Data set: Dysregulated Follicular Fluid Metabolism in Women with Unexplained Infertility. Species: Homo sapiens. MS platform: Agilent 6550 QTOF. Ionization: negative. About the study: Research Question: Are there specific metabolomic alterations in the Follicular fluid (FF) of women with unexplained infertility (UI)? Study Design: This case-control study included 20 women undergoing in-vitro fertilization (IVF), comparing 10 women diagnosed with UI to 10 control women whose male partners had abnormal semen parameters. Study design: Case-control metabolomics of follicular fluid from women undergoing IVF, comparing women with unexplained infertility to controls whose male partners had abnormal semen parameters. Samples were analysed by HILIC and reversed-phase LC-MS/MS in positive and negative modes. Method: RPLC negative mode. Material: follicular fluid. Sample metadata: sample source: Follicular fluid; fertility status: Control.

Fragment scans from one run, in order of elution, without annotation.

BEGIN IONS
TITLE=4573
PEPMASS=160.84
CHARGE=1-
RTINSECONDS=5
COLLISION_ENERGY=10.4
160.84 999
160.81 552
END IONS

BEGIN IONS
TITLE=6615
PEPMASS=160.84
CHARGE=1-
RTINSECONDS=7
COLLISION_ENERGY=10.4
160.84 999
160.81 275
143.89 109
143.85 50
124.89 61
END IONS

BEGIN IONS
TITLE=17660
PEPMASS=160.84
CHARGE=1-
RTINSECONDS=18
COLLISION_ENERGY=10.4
160.84 999
160.82 476
143.84 124
119.02 45
117.62 19
END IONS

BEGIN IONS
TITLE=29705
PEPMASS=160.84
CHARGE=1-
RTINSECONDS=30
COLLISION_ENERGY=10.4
161.01 28
160.84 999
160.80 143
145.85 79
143.86 360
118.92 216
118.01 208
END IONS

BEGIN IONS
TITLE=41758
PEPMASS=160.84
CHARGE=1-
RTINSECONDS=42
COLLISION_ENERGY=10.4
160.84 999
129.85 34
118.03 156
END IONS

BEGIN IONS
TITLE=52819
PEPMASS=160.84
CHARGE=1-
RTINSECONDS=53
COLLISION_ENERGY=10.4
161.21 31
161.04 16
160.84 999
143.86 85
END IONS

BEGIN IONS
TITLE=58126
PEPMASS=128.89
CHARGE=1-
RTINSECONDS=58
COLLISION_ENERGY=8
128.89 999
106.26 126
END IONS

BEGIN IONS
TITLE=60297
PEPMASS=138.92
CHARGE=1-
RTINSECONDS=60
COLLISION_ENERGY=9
138.92 475
138.90 999
112.91 274
END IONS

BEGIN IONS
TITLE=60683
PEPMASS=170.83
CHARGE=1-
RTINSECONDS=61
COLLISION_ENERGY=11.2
170.83 999
170.81 524
136.93 195
134.92 72
134.85 49
128.87 114
126.88 73
114.90 40
END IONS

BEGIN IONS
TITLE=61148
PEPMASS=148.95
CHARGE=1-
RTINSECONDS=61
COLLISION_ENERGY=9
149.02 337
148.94 216
148.86 439
121.92 158
118.89 497
107.10 61
106.95 999
105.96 230
105.80 80
104.96 759
END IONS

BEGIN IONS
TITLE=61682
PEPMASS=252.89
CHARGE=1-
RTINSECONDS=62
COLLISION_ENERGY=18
148.86 116
144.87 225
144.85 138
140.91 790
139.92 217
138.92 999
138.90 422
132.87 104
130.89 255
128.89 218
END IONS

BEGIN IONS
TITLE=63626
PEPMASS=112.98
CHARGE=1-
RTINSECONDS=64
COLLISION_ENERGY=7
113.19 116
112.98 999
112.91 67
110.31 95
END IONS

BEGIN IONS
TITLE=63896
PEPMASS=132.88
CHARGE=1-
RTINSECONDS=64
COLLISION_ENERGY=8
132.88 999
132.86 537
END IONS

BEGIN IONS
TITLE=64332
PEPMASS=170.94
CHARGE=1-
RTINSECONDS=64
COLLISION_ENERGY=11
170.83 39
128.94 41
126.95 207
114.88 53
113.58 23
113.12 29
112.98 999
102.99 104
END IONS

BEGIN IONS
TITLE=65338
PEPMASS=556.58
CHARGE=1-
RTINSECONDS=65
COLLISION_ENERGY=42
268.79 210
266.80 262
210.83 201
208.84 352
170.94 337
154.97 569
154.95 254
152.88 332
150.88 999
112.98 577
END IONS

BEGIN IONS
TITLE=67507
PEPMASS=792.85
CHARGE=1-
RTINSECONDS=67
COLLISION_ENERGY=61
248.95 179
204.96 164
170.94 27
154.97 999
154.88 22
112.98 432
110.97 24
END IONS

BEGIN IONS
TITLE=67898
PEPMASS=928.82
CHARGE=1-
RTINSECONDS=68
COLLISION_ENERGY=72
248.96 243
248.92 53
205.96 33
204.96 137
170.94 49
154.97 999
148.97 30
112.98 375
112.96 137
110.98 55
END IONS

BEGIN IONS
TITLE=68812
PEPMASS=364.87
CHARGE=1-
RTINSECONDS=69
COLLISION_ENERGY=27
172.94 96
170.94 213
170.91 91
154.97 999
128.93 85
126.95 348
126.93 98
113.98 87
112.98 935
110.98 68
END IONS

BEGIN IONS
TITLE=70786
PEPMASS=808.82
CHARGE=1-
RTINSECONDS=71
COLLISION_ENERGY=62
270.79 151
268.76 90
248.96 186
210.84 124
204.97 230
170.94 124
154.97 999
154.94 115
112.98 500
110.98 96
END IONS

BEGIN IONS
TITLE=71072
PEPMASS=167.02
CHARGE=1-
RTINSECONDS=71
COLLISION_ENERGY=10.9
167.02 648
166.98 202
125.02 280
124.01 999
123.96 69
120.95 56
120.68 63
112.98 137
110.98 74
100.02 96
END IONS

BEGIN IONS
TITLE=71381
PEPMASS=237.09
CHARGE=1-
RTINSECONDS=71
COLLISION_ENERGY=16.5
237.09 999
235.07 38
211.05 13
207.05 14
144.87 29
142.01 21
129.95 14
107.98 13
106.98 57
106.96 22
END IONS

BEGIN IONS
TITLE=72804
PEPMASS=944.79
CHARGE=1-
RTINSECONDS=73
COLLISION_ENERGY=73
270.79 327
268.79 647
237.08 324
224.86 454
210.84 404
187.00 324
170.94 916
154.97 999
150.86 365
112.98 782
END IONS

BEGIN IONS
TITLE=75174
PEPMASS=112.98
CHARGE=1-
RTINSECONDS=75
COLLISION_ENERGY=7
112.98 999
112.94 930
END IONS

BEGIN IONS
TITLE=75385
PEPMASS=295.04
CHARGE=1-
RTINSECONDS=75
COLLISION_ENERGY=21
239.08 46
239.03 21
238.09 131
238.06 33
237.09 999
END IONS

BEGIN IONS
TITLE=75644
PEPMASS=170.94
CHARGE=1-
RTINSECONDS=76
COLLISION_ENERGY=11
171.01 392
154.96 309
134.84 147
130.97 68
126.95 489
126.91 163
112.98 999
107.05 123
END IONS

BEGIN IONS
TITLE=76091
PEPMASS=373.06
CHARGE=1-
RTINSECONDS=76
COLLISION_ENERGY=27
260.08 137
259.07 761
259.03 445
257.05 266
257.02 134
239.08 180
237.08 999
154.97 120
154.94 274
112.98 461
END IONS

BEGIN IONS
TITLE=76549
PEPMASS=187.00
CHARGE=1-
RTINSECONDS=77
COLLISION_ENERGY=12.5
187.00 116
186.98 54
144.94 44
131.07 53
129.04 81
127.04 47
108.05 156
108.02 51
107.05 999
105.02 47
END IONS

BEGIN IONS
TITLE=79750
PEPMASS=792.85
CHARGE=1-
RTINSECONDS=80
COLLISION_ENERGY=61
270.79 310
268.79 455
268.75 333
210.84 330
204.97 231
154.97 999
154.94 300
152.88 492
139.07 247
112.97 420
END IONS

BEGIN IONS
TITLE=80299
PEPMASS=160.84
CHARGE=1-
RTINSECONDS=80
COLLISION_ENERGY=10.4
161.01 110
160.99 243
160.84 999
147.04 182
145.89 98
134.00 120
133.02 164
119.01 151
106.01 127
101.92 173
END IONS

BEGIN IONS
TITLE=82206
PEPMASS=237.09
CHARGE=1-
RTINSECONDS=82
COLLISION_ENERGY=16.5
237.09 999
237.05 387
207.07 37
197.04 38
179.06 51
178.89 37
163.03 73
144.84 51
136.03 59
106.98 54
END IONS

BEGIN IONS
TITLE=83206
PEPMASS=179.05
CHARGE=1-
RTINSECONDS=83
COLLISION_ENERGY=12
179.05 656
179.02 569
164.03 999
144.87 371
143.84 203
135.01 607
122.03 456
122.01 243
107.01 203
107.00 194
END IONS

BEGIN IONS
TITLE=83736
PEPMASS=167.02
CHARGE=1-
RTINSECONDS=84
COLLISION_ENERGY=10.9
167.02 999
166.91 139
137.00 136
135.88 107
128.99 103
126.88 89
124.02 468
123.99 135
122.93 98
122.88 111
END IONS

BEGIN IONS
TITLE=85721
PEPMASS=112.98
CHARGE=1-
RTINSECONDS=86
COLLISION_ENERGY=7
112.97 999
END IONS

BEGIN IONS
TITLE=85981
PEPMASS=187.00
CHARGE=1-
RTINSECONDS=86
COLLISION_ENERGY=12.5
187.00 72
186.85 58
150.98 39
124.89 41
122.89 27
108.05 135
107.05 999
106.04 39
105.03 45
102.03 37
END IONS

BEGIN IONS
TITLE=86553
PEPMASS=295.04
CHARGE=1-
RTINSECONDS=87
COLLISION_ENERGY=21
260.86 57
239.08 77
238.09 170
237.08 999
178.89 47
176.88 70
170.88 54
170.86 48
126.96 53
118.69 68
END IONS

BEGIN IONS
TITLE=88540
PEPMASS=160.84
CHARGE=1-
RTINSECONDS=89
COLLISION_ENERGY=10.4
160.84 999
160.81 227
149.05 25
143.85 203
118.03 159
END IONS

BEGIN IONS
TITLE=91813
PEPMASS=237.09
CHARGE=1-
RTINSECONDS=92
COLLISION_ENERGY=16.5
237.09 999
217.98 43
206.94 62
179.04 50
178.87 44
176.89 58
136.92 72
110.90 61
106.98 60
101.82 50
END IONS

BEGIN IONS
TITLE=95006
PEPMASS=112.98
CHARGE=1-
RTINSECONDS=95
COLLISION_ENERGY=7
112.98 999
END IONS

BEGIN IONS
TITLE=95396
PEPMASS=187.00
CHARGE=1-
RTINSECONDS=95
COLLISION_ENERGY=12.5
187.00 149
186.85 143
186.84 149
125.89 77
124.89 118
122.89 137
122.87 111
111.01 96
108.05 266
107.04 999
END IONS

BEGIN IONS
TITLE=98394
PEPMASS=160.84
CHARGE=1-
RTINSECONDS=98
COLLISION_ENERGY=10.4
160.84 999
160.81 858
145.89 597
133.02 135
117.09 196
101.02 612
END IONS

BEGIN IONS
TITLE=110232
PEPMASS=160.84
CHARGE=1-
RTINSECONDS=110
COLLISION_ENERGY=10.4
160.90 42
160.85 301
160.84 999
133.03 66
119.00 231
END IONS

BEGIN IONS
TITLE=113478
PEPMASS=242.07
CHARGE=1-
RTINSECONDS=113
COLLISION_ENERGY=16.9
242.07 293
206.99 73
203.05 72
171.00 97
168.04 999
165.08 54
152.99 248
152.96 61
119.43 54
110.98 67
END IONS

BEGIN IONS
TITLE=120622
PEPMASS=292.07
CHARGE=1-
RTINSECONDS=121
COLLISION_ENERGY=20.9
243.08 105
242.07 999
237.09 107
213.05 43
176.90 54
171.00 158
170.04 63
168.04 919
152.99 255
152.97 99
END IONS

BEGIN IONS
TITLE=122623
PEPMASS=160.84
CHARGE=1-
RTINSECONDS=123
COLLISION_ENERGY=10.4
161.00 263
160.83 999
118.03 209
115.92 309
END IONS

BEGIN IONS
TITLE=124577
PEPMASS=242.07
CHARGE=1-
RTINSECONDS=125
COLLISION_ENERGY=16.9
242.07 536
242.02 78
171.01 267
170.03 78
169.02 87
168.04 999
155.00 80
152.99 292
152.98 212
138.93 75
END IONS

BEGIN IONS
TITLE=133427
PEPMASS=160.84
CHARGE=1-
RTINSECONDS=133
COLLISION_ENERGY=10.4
160.84 999
160.82 546
143.88 182
120.94 377
118.91 114
118.03 304
END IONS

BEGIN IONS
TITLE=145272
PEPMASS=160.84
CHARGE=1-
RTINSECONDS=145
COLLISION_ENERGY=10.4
161.02 91
160.84 999
160.82 452
143.87 59
118.02 112
END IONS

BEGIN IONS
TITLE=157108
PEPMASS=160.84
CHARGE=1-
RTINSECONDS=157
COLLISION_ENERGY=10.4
160.84 999
160.82 303
143.85 107
125.85 163
121.04 87
118.89 120
113.00 111
END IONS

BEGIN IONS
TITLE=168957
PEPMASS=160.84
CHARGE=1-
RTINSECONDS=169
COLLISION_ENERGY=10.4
160.84 999
120.99 138
120.92 81
118.03 263
118.00 115
112.02 293
END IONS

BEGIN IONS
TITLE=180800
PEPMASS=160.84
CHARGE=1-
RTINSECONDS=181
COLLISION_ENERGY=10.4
160.83 999
160.81 417
119.02 62
119.01 272
118.02 75
108.01 99
END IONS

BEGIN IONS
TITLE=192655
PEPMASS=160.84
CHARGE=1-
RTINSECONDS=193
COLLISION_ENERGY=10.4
161.02 162
160.87 65
160.84 999
160.81 343
143.86 78
118.02 94
END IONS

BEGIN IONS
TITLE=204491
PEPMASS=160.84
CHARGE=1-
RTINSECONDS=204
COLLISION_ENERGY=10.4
160.94 58
160.86 26
160.84 999
160.81 529
END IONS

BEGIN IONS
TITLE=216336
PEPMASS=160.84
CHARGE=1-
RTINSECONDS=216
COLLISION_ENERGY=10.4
160.84 999
160.81 377
143.86 97
116.93 66
116.50 72
END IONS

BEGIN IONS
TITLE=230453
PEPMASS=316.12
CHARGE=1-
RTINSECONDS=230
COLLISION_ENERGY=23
316.13 290
289.10 125
288.09 283
288.06 253
212.95 123
178.08 269
164.81 147
108.99 133
107.99 999
107.97 295
END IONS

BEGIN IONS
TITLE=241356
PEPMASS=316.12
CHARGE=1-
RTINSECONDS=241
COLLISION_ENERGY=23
316.13 436
288.09 227
288.07 186
226.80 104
216.98 121
178.08 372
177.07 119
168.99 145
109.00 127
107.99 999
END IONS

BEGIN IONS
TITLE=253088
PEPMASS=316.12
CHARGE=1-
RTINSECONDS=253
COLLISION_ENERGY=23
316.12 432
288.10 296
288.05 142
253.00 159
229.02 86
206.11 165
178.09 117
109.00 121
108.00 999
107.98 767
END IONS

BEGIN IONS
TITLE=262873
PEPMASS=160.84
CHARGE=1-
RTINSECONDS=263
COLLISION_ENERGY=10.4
161.10 121
161.03 50
160.84 999
160.82 626
143.84 300
120.92 231
120.03 261
END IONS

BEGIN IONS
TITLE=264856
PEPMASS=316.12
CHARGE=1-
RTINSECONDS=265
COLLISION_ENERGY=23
316.13 451
316.09 177
288.09 228
288.04 178
229.01 92
182.95 93
178.08 99
177.08 97
109.00 89
107.99 999
END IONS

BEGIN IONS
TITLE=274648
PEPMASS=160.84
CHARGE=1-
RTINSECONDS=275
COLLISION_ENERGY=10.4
160.88 107
160.84 999
160.81 462
143.88 93
143.86 274
142.87 130
100.12 246
END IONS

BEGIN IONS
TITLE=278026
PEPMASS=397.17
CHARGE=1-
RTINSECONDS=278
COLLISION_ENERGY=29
294.11 584
256.95 900
246.93 790
240.98 919
218.99 861
218.04 999
211.00 773
156.98 758
152.99 614
112.98 674
END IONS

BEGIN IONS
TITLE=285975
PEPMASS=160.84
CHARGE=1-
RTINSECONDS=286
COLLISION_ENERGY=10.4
160.92 174
160.84 999
160.78 52
143.86 29
126.91 39
118.02 104
103.05 49
END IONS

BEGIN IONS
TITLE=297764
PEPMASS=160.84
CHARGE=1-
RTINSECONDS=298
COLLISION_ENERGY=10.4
160.84 999
160.81 371
143.86 390
143.85 49
143.83 73
119.04 24
119.02 107
118.03 119
115.77 19
END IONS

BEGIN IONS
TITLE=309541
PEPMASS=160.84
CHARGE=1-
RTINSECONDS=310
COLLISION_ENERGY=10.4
160.84 999
160.82 818
143.86 203
140.98 226
120.93 395
END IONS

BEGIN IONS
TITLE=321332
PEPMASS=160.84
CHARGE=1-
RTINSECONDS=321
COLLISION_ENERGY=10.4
160.84 999
160.82 345
160.81 191
143.86 330
125.87 94
END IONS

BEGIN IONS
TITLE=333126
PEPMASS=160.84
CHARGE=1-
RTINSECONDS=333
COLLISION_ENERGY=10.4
161.23 28
160.84 999
143.85 90
125.87 55
120.04 177
118.02 109
END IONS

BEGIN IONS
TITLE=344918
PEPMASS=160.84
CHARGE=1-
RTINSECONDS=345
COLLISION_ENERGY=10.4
160.83 999
160.81 594
145.86 318
143.40 174
132.95 225
119.08 202
END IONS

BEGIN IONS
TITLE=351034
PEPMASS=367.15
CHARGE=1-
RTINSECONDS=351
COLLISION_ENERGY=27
367.15 999
367.10 290
308.96 51
288.17 46
287.16 85
278.17 42
241.09 58
219.00 43
171.07 81
124.01 45
END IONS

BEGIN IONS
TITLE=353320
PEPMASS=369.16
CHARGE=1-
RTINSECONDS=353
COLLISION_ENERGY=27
369.22 58
369.16 999
369.07 65
328.98 46
280.01 42
266.98 41
249.03 44
216.97 55
141.86 43
138.98 40
END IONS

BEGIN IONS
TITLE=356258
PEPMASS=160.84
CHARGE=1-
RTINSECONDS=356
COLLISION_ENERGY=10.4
160.84 999
143.86 523
133.56 51
125.87 76
120.92 173
END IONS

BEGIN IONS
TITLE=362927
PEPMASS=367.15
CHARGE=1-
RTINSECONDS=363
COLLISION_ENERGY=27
367.15 999
366.99 50
352.13 21
313.11 26
300.93 32
298.96 47
256.93 49
163.44 35
162.99 28
148.51 29
END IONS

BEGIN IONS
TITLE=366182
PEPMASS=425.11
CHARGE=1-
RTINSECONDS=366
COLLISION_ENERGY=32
369.16 96
369.12 83
368.15 304
368.09 60
367.15 999
318.98 29
314.98 31
252.98 33
238.98 32
188.47 30
END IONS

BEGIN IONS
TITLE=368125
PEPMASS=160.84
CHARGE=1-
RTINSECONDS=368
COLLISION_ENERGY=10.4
160.83 999
160.81 751
143.86 351
118.94 105
118.00 207
END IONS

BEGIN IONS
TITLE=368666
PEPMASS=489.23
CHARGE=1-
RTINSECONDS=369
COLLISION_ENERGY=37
177.03 373
164.99 43
162.83 88
160.84 57
144.04 69
144.03 53
143.04 999
133.04 84
131.04 61
126.88 41
END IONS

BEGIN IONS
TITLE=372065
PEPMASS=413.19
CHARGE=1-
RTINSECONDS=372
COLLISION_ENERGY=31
413.19 999
332.97 59
240.98 79
201.05 83
182.96 70
179.91 86
152.99 64
146.98 92
124.00 70
113.05 59
END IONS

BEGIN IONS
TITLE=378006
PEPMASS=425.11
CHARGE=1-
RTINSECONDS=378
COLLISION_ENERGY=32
370.17 61
370.15 55
369.16 251
369.11 92
368.15 303
368.00 30
367.15 999
367.09 277
162.99 30
140.92 44
END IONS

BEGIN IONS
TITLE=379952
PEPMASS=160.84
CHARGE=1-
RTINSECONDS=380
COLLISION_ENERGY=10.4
160.84 999
160.82 533
143.86 165
125.87 86
120.02 313
118.97 110
END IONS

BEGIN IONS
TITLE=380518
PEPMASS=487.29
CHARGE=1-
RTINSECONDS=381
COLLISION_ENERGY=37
369.17 126
367.15 144
347.19 121
273.01 125
177.03 366
170.98 120
170.88 237
160.84 429
160.82 229
143.04 999
END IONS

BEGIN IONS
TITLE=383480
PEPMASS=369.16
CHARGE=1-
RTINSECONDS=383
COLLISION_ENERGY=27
369.16 999
314.20 10
228.98 10
182.35 17
177.07 35
172.53 10
155.85 10
146.98 22
137.62 27
112.90 12
END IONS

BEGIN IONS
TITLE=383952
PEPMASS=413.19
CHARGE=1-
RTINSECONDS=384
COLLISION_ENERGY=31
413.18 999
413.13 216
412.98 69
332.99 60
326.98 81
306.98 62
290.98 69
178.99 74
174.11 96
116.98 60
END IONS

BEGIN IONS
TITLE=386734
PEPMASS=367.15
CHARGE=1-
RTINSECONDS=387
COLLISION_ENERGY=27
367.15 999
328.94 39
290.84 20
233.93 29
219.03 19
189.00 17
169.08 17
167.36 20
161.27 23
128.87 31
END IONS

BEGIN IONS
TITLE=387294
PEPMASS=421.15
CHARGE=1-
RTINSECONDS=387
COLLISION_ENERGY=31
367.15 999
367.12 632
367.09 653
298.96 140
296.99 127
278.98 163
278.95 135
268.98 116
266.98 217
233.00 172
END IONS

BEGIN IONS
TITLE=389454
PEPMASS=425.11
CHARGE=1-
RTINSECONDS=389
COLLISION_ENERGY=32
425.12 39
370.17 173
370.14 116
369.22 42
369.17 897
369.10 199
368.15 355
367.15 999
344.98 38
184.99 35
END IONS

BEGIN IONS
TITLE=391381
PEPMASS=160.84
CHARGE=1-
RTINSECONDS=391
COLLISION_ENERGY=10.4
161.08 9
160.84 999
143.01 46
136.99 104
121.99 87
120.93 95
119.05 21
118.97 14
116.99 81
END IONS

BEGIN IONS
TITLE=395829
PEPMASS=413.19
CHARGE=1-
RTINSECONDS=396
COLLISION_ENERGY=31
413.19 999
394.97 56
374.97 65
320.05 58
290.98 69
287.18 55
254.98 54
240.98 75
178.96 64
152.97 62
END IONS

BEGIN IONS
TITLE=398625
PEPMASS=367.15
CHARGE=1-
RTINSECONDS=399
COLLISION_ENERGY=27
367.15 999
367.09 209
347.93 27
330.97 23
329.90 38
328.92 28
240.98 32
216.94 37
174.25 35
158.97 21
END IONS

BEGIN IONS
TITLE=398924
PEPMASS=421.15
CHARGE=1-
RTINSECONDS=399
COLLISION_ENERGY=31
367.15 999
367.12 545
367.09 312
323.96 429
278.98 490
264.94 318
222.08 336
166.83 396
158.81 294
109.10 465
END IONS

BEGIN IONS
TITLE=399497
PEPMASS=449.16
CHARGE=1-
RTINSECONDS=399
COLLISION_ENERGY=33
449.30 999
449.27 370
449.23 416
369.17 362
357.94 340
306.98 345
280.97 367
280.95 393
273.20 363
182.98 340
END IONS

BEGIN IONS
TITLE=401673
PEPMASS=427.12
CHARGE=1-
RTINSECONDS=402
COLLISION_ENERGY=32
372.17 32
371.18 40
370.16 198
369.22 29
369.16 999
368.15 39
367.14 97
367.08 31
266.98 37
123.99 29
END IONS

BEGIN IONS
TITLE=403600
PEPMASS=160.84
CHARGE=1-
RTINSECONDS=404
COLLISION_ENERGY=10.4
160.84 999
160.81 143
146.07 16
134.02 97
118.03 169
111.58 148
END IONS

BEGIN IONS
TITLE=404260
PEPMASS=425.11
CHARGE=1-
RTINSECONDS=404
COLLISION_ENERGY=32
370.16 220
369.16 999
368.15 147
368.10 58
367.15 485
318.97 23
290.98 22
160.82 31
118.99 22
108.99 34
END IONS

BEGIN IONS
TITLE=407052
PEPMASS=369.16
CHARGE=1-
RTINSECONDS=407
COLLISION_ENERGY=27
369.17 999
368.82 8
355.14 12
343.00 15
327.67 12
206.14 7
200.01 7
192.96 13
189.99 9
160.47 13
END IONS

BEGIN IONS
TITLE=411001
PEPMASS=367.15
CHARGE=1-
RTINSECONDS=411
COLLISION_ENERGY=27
367.15 999
246.99 41
176.61 49
175.43 41
162.94 61
161.89 59
160.07 34
159.09 92
158.74 34
156.50 39
END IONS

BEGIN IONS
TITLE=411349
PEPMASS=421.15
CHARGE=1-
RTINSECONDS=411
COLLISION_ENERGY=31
367.14 999
342.98 446
337.01 490
334.94 352
298.99 430
278.94 391
276.98 414
268.97 393
244.98 382
155.01 386
END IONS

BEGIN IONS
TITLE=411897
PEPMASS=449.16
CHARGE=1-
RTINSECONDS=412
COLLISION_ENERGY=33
449.31 838
449.28 820
370.98 839
367.14 775
331.20 796
306.97 809
281.00 732
188.99 789
160.83 999
108.99 740
END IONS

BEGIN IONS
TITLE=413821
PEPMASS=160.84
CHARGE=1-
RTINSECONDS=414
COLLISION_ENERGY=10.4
160.83 899
160.81 999
143.86 117
132.77 137
126.92 299
116.88 218
END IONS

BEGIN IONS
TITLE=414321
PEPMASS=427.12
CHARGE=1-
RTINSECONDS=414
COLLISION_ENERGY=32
427.21 110
371.16 45
370.17 232
369.16 999
367.15 69
367.09 31
302.98 28
278.98 29
266.94 24
265.00 22
END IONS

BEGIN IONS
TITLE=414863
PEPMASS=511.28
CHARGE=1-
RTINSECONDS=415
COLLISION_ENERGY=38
511.28 999
342.94 42
330.98 67
319.01 45
304.97 44
278.95 52
132.00 67
114.98 68
113.02 508
108.97 49
END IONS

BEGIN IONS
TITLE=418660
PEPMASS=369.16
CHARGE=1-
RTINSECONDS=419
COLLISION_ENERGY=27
369.27 7
369.16 999
328.92 17
308.98 6
284.98 18
272.96 34
264.97 9
242.99 9
238.99 13
169.58 13
END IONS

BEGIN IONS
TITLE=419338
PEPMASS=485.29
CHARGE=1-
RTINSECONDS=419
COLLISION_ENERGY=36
370.17 400
369.17 999
369.13 441
367.15 288
322.99 444
320.96 335
302.98 308
292.98 359
242.96 245
182.98 247
END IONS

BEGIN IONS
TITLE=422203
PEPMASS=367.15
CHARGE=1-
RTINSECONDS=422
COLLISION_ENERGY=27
367.15 999
366.99 72
350.99 79
348.98 88
328.97 55
270.97 55
184.96 61
176.26 58
118.98 60
115.06 62
END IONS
